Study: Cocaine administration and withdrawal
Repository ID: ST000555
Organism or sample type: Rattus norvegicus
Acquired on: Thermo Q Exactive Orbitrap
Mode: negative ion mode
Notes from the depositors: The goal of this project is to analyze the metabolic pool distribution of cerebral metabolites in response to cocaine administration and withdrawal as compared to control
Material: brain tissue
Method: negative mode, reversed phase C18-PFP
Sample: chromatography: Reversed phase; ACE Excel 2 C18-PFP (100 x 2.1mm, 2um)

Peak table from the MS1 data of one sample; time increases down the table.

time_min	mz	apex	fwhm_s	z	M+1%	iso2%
0.57	133.0	1.3e5	3	1	4	-
0.58	464.6	9.4e4	2	-	-	-
0.59	147.0	1.1e6	3	1	6	-
0.59	97.0	7.8e5	2	-	-	-
0.59	171.0	7.3e5	2	1	4	2
0.59	269.0	5.8e5	2	1	4	-
0.59	366.8	3.6e5	2	-	-	-
0.59	117.0	2.9e5	2	1	5	-
0.59	259.1	2.5e5	3	1	10	-
0.59	129.0	2.0e5	3	1	10	-
0.59	357.0	1.9e5	2	1	9	-
0.59	343.0	1.3e5	2	-	-	-
0.59	390.7	1.3e5	3	1	3	-
0.59	454.7	1.1e5	2	-	-	-
0.59	440.7	9.2e4	2	-	-	-
0.59	101.0	7.6e4	2	-	-	-
0.59	87.0	6.6e4	3	-	-	-
0.59	103.0	5.9e4	3	1	6	-
0.59	386.9	5.6e4	2	1	20	-
0.59	292.9	4.0e5	2	-	-	-
0.59	300.1	2.1e5	2	-	-	-
0.59	397.9	1.6e5	2	1	39	-
0.59	430.9	1.1e5	3	-	-	-
0.59	174.0	8.4e4	3	-	-	-
0.59	495.6	6.4e4	2	-	-	-
0.59	177.0	5.3e4	2	-	-	-
0.60	188.1	8.5e4	2	-	-	-
0.60	672.6	7.1e4	2	-	-	-
0.60	289.1	6.3e4	5	-	-	-
0.60	336.0	6.0e4	2	-	-	-
0.61	244.0	4.3e5	2	-	-	-
0.61	258.0	3.0e5	2	-	-	-
0.61	238.0	1.4e5	2	-	-	-
0.61	157.0	8.4e4	2	1	10	-
0.61	518.9	5.4e4	3	-	-	-
0.61	333.1	2.3e6	2	1	10	4
0.61	146.0	2.1e6	2	-	-	-
0.61	140.0	2.8e5	2	1	5	-
0.61	102.0	1.9e5	2	-	-	-
0.61	132.0	1.9e5	2	-	-	-
